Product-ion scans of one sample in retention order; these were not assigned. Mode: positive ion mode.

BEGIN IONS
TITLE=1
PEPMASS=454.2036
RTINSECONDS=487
130.0644 38
131.0673 5
171.9386 6
173.9362 6
389.6750 6
454.2046 100
END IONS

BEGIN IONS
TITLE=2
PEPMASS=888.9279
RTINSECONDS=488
340.1856 39
454.2051 69
888.9315 100
END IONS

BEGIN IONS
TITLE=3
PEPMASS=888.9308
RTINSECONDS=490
869.4566 46
888.9312 100
END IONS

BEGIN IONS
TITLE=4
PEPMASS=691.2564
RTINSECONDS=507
449.7306 9
450.2314 5
471.7417 16
472.2437 10
473.1438 11
691.2582 100
END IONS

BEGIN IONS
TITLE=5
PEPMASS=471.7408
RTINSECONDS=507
130.0647 9
149.0231 7
193.0494 8
385.0923 5
385.1988 4
386.1964 3
387.2036 2
403.1025 7
407.2200 4
407.7225 2
429.1190 11
430.1211 3
435.7311 9
436.2336 4
449.7290 34
450.2301 19
450.7311 5
462.7393 2
471.7415 100
END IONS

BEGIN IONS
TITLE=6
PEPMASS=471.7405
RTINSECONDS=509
130.0648 10
149.0230 4
171.9383 2
193.0491 4
378.6911 2
385.0916 2
385.2007 4
386.1988 3
386.6981 2
403.1036 3
407.2196 3
407.7223 2
429.1189 6
430.1222 2
435.7325 8
436.2326 5
449.7289 33
450.2297 20
450.7321 6
462.7357 2
471.7415 100
END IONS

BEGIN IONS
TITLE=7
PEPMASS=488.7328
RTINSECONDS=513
130.0648 9
424.2138 3
452.7231 5
453.2260 5
466.7203 35
467.2228 18
467.7233 5
488.7332 100
END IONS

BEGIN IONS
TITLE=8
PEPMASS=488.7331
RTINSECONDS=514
130.0645 9
424.2118 5
452.7202 7
466.7211 31
467.2224 28
467.7212 7
488.7336 100
END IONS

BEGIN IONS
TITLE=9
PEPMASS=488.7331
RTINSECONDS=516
130.0641 11
424.2114 5
452.7235 8
466.7206 38
467.2231 18
467.7255 5
488.7336 100
END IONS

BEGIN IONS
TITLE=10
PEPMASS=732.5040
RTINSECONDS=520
184.0722 5
282.2783 8
300.2892 13
318.2992 100
319.3026 17
320.3069 2
412.2816 3
732.5043 3
END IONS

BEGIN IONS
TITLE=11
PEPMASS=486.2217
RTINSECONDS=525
109.1009 2
119.0359 3
135.1158 2
136.0615 100
137.0636 4
147.1169 3
406.2959 6
486.2225 27
END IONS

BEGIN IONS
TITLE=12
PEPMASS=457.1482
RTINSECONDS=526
104.1069 5
149.0229 100
150.0250 10
173.9373 4
193.0494 23
203.0698 11
247.0960 4
297.0384 6
341.0651 10
403.1035 5
454.3292 6
457.1490 94
END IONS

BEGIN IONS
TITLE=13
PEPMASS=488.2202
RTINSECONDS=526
119.0348 3
136.0612 100
137.0642 5
147.1160 2
173.9363 2
406.2960 5
486.2224 20
488.2209 24
END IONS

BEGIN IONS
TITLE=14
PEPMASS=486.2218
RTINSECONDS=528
109.1013 2
119.0350 2
133.1009 2
136.0613 100
137.0640 5
147.1163 2
406.2961 4
486.2223 20
END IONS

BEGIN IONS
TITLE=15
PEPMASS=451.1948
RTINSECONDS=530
104.1065 4
111.0435 14
127.0748 4
149.0227 46
150.0263 5
155.0696 13
171.9383 4
173.0809 4
173.9362 6
184.0726 4
193.0491 59
194.0521 7
217.0850 9
237.0752 20
255.0850 10
261.1111 5
279.1222 4
323.1486 8
449.6698 4
451.1956 100
END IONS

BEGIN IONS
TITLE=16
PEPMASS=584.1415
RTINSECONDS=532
136.0612 61
147.1175 5
404.2807 8
422.2914 7
486.2056 6
502.2172 22
503.2222 6
504.2177 19
505.2186 6
582.1439 50
584.1418 100
END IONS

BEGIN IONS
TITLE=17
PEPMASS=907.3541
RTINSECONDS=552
907.3575 100
END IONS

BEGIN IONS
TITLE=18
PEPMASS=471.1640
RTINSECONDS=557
149.0230 100
150.0262 8
171.9395 5
173.9363 4
193.0488 36
199.0750 6
217.0855 16
261.1103 6
297.0387 6
341.0652 7
385.0920 8
403.1017 16
457.1492 16
471.1647 54
END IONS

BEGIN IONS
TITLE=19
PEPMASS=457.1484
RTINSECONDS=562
132.0199 3
149.0228 100
150.0261 8
171.9386 3
173.9374 3
184.0731 3
185.0591 4
193.0489 42
194.0536 5
203.0702 12
221.0806 9
247.0962 5
297.0383 5
313.2738 3
369.0980 4
385.0917 7
387.1070 6
403.1028 21
413.1234 10
457.1494 92
END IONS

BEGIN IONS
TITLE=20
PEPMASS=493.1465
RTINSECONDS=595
86.0963 5
104.1065 12
184.0730 22
493.1465 100
END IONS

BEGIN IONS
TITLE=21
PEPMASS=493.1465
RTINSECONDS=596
104.1067 8
184.0732 12
493.1468 100
END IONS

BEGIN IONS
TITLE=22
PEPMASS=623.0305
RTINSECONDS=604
331.9526 22
351.9592 21
393.9696 28
415.9716 24
455.9854 22
475.9940 34
477.9897 37
540.0067 72
558.0170 29
623.0315 100
END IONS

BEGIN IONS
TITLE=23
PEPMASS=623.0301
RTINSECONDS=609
393.9704 37
455.9894 24
475.9932 41
477.9893 36
540.0063 85
558.0193 30
623.0322 100
END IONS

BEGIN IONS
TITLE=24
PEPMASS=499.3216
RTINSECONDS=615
98.9837 12
104.1064 10
139.0149 100
184.0733 7
299.2933 5
437.3018 15
499.3211 35
END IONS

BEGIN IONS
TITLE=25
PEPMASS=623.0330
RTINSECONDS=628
393.9710 31
475.9952 22
477.9892 44
540.0056 82
558.0164 33
623.0333 100
END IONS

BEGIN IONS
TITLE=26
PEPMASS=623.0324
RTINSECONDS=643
184.0728 24
393.9715 27
455.9874 33
475.9926 33
477.9892 52
540.0062 77
558.0180 29
623.0314 100
END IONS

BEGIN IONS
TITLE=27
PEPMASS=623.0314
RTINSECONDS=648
184.0724 22
331.9550 22
393.9705 39
413.9756 22
455.9858 32
475.9937 23
477.9887 32
540.0056 84
558.0161 37
623.0317 100
END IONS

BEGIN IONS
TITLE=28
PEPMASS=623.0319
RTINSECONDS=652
184.0730 19
393.9704 37
455.9885 22
475.9933 25
477.9893 35
540.0068 66
558.0172 26
623.0318 100
END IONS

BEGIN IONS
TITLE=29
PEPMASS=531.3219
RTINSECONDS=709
249.8488 3
251.8476 6
253.8452 3
277.1564 100
278.1596 16
295.1665 15
296.1693 3
END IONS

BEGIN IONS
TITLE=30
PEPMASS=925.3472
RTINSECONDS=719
184.0729 5
925.3465 100
END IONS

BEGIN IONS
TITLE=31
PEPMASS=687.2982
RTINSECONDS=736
184.0735 5
687.2997 100
END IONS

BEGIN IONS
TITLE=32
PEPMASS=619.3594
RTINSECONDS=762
95.0852 51
184.0730 96
263.1028 58
281.1128 50
307.2268 36
540.0067 72
558.0168 29
587.3325 100
588.3353 31
619.3580 90
END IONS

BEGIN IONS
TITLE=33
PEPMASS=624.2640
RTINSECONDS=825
135.0794 7
393.9691 5
540.0069 10
558.0153 6
560.3005 15
561.3046 8
622.0287 100
624.2631 33
END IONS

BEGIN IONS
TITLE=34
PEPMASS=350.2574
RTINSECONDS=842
95.0855 25
131.0024 14
239.2364 73
313.2731 100
314.2763 24
331.2845 35
350.2572 88
END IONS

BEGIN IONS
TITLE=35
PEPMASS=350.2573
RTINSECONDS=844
95.0855 28
131.0009 27
239.2365 86
313.2735 100
314.2770 27
331.2854 31
350.2576 91
END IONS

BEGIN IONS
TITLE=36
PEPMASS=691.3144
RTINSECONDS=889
104.1073 2
181.0266 1
184.0727 11
671.3361 2
691.3130 100
END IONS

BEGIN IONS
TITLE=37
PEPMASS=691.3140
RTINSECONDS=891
104.1069 2
184.0733 17
671.3392 2
691.3134 100
END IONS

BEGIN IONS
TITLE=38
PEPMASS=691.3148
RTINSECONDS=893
86.0967 3
104.1072 4
168.0784 2
184.0732 33
691.3143 100
END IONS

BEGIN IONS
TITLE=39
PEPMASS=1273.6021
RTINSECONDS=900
581.2422 37
582.2459 11
583.2493 3
637.3051 100
638.3088 34
639.2844 11
640.2864 4
1273.6022 11
END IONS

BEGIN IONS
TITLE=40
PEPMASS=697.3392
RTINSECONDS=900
147.1165 7
184.0729 36
337.0243 17
393.0867 24
394.0892 5
469.1187 4
525.1807 25
526.1836 7
581.2430 60
582.2469 17
637.3049 100
638.3085 35
639.3109 7
659.2875 42
660.2889 6
694.5343 4
END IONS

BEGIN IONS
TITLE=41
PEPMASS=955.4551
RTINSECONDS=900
581.2430 27
582.2467 9
583.2490 2
637.3052 100
638.3089 35
639.3120 7
END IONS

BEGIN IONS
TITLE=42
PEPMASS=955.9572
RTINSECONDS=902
525.1807 3
581.2427 27
582.2474 8
637.3055 100
638.3094 39
639.3120 8
END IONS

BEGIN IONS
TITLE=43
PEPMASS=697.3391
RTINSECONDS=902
147.1165 8
184.0732 55
185.0754 4
337.0240 18
393.0864 26
394.0904 5
525.1815 20
526.1859 9
581.2427 51
582.2464 18
637.3051 100
638.3094 34
639.3121 7
659.2866 51
694.5369 7
695.5410 5
697.3389 6
END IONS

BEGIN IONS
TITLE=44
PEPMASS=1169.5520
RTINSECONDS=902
531.2390 10
532.2426 4
533.2545 100
534.2581 36
535.2616 7
END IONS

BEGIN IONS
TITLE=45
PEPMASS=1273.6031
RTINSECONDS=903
581.2429 35
582.2468 12
637.3054 100
638.3091 37
639.2828 15
640.2842 6
1273.6022 11
END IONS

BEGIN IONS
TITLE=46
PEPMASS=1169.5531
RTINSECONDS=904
531.2388 10
532.2421 4
533.2542 100
534.2574 36
535.2608 6
END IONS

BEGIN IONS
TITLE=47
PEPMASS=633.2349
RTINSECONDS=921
184.0734 5
487.2131 6
497.1967 18
498.2035 32
499.2095 8
500.2187 5
501.2291 10
502.2354 13
546.2263 38
547.2288 15
633.2341 100
END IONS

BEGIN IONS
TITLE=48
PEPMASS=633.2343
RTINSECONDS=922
487.2120 9
497.1976 20
498.2047 29
499.2078 9
501.2289 12
502.2355 12
546.2261 36
547.2299 14
548.2365 4
633.2341 100
END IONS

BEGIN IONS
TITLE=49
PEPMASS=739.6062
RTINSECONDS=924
124.9997 2
184.0731 50
381.2975 100
382.3014 20
383.3047 3
END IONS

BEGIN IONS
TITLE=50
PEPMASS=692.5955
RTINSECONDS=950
86.0968 10
104.1071 16
184.0731 100
185.0760 5
692.5939 43
END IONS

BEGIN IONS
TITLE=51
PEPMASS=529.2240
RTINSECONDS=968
441.2058 5
442.2134 5
456.2301 15
457.2339 9
529.2225 100
END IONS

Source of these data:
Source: Stylissa (sponge)
Run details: method: C18 reversed phase, positive ESI, Bruker ImpactII Qq-TOF; setting: Guam; extract: dichloromethane-methanol (1:1); material: frozen sponge tissue
Project: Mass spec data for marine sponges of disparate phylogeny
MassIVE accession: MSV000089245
